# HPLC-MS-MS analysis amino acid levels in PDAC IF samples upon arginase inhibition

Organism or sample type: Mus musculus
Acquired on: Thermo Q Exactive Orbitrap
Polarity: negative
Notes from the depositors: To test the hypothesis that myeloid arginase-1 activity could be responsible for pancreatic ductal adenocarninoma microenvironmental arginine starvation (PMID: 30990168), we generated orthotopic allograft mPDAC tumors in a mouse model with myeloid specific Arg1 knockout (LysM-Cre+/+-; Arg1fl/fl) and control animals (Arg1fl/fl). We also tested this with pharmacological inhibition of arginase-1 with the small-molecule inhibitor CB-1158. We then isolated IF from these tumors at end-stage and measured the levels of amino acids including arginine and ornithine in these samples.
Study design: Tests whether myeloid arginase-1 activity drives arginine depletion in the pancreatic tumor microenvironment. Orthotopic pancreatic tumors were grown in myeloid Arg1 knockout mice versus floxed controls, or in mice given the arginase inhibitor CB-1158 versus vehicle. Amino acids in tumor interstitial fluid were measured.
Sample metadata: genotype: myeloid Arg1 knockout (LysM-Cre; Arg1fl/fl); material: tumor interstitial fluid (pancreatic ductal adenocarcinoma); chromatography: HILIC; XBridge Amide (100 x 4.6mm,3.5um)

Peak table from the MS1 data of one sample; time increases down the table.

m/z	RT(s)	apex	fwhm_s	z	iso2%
111.961	310	2.7e4	35	-	-
191.858	310	2.3e4	21	-	-
89.038	310	2.1e4	21	-	-
146.960	310	1.6e4	12	-	-
120.057	310	1.5e4	26	-	-
134.899	310	1.5e4	13	-	-
135.895	312	5.1e5	23	1	31
138.890	312	3.6e4	26	-	-
148.970	312	3.1e4	21	-	-
257.819	312	3.0e4	18	-	-
62.985	312	2.5e4	28	-	-
219.977	312	2.4e4	19	-	-
178.843	312	1.8e4	19	-	-
75.022	312	1.6e4	16	-	-
88.936	312	1.6e4	30	-	-
140.841	312	1.6e4	18	-	-
162.940	313	5.0e5	16	-	-
243.899	313	2.3e5	9	-	-
159.965	313	1.2e5	23	-	-
225.927	313	8.0e4	12	-	-
245.895	313	7.5e4	9	-	-
216.880	313	4.0e4	13	-	-
124.984	313	3.4e4	13	-	-
218.876	313	3.3e4	7	-	-
255.822	313	2.4e4	21	-	-
198.908	313	1.8e4	9	-	-
184.927	313	1.8e4	18	-	-
166.023	313	1.4e4	18	-	-
135.921	315	2.4e5	29	-	-
132.900	315	2.4e5	21	-	-
163.077	315	1.4e5	13	1	-
137.918	315	7.0e4	35	-	-
160.935	315	6.5e4	26	-	-
63.993	315	5.5e4	21	-	-
129.050	315	3.2e4	23	-	-
263.016	315	3.2e4	19	-	-
360.131	315	2.2e4	13	-	-
221.801	315	2.2e4	19	-	-
237.002	315	1.4e4	7	-	-
73.030	316	4.8e5	135	-	-
297.134	316	1.4e5	13	1	-
248.080	316	6.1e4	9	2	-
155.866	316	5.4e4	23	-	-
294.047	316	5.1e4	10	-	-
61.975	316	3.4e4	22	-	-
497.167	316	2.1e4	6	-	-
153.056	316	1.5e4	12	-	-
399.008	316	1.5e4	13	-	-
115.051	316	1.5e4	29	-	-
124.052	316	1.5e4	25	-	-
233.042	316	1.4e4	12	-	-
156.938	316	1.4e4	6	-	-
129.092	317	1.6e5	23	1	-
308.062	317	1.6e5	10	-	-
141.092	317	6.5e4	20	-	-
180.067	317	2.5e4	10	-	-
227.165	317	1.9e4	38	-	-
281.043	319	2.6e5	7	1	31
188.952	319	2.5e5	7	-	-
197.808	319	1.8e5	22	-	-
190.949	319	1.5e5	7	-	-
195.811	319	1.4e5	15	-	-
357.156	319	1.2e5	15	1	-
165.019	319	1.2e5	31	-	-
199.805	319	8.0e4	21	-	-
153.869	319	7.8e4	25	-	-
181.051	319	6.8e4	12	-	-
253.145	319	5.5e4	15	-	-
333.111	319	4.8e4	22	-	-
191.056	319	4.0e4	57	-	-
126.056	319	3.4e4	46	-	-
223.798	319	2.8e4	23	-	-
230.007	319	2.4e4	6	-	-
250.166	319	2.0e4	7	-	-
335.223	319	1.7e4	6	-	-
202.051	320	4.3e5	7	1	-
254.015	320	2.6e5	9	-	-
211.059	320	1.3e5	9	-	-
227.033	320	9.6e4	10	-	-
414.214	320	9.1e4	7	-	-
171.078	320	6.9e4	9	-	-
141.011	320	6.8e4	26	-	-
252.160	320	6.1e4	6	-	-
215.165	320	5.9e4	9	-	-
333.208	320	5.7e4	10	-	-
486.380	320	5.4e4	6	-	-
267.090	320	4.8e4	16	-	-
135.076	320	4.3e4	9	-	-
156.984	320	3.9e4	20	-	-
329.234	320	3.6e4	10	-	-
202.988	320	3.5e4	12	-	-
214.033	320	3.4e4	6	-	-
389.270	320	3.2e4	6	-	-
228.160	320	3.1e4	6	-	-
240.161	320	3.1e4	6	-	-
283.191	320	2.8e4	9	-	-
138.860	320	2.3e4	56	-	-
285.207	320	2.3e4	7	-	-
197.118	320	2.1e4	22	-	-
155.072	320	1.9e4	22	-	-
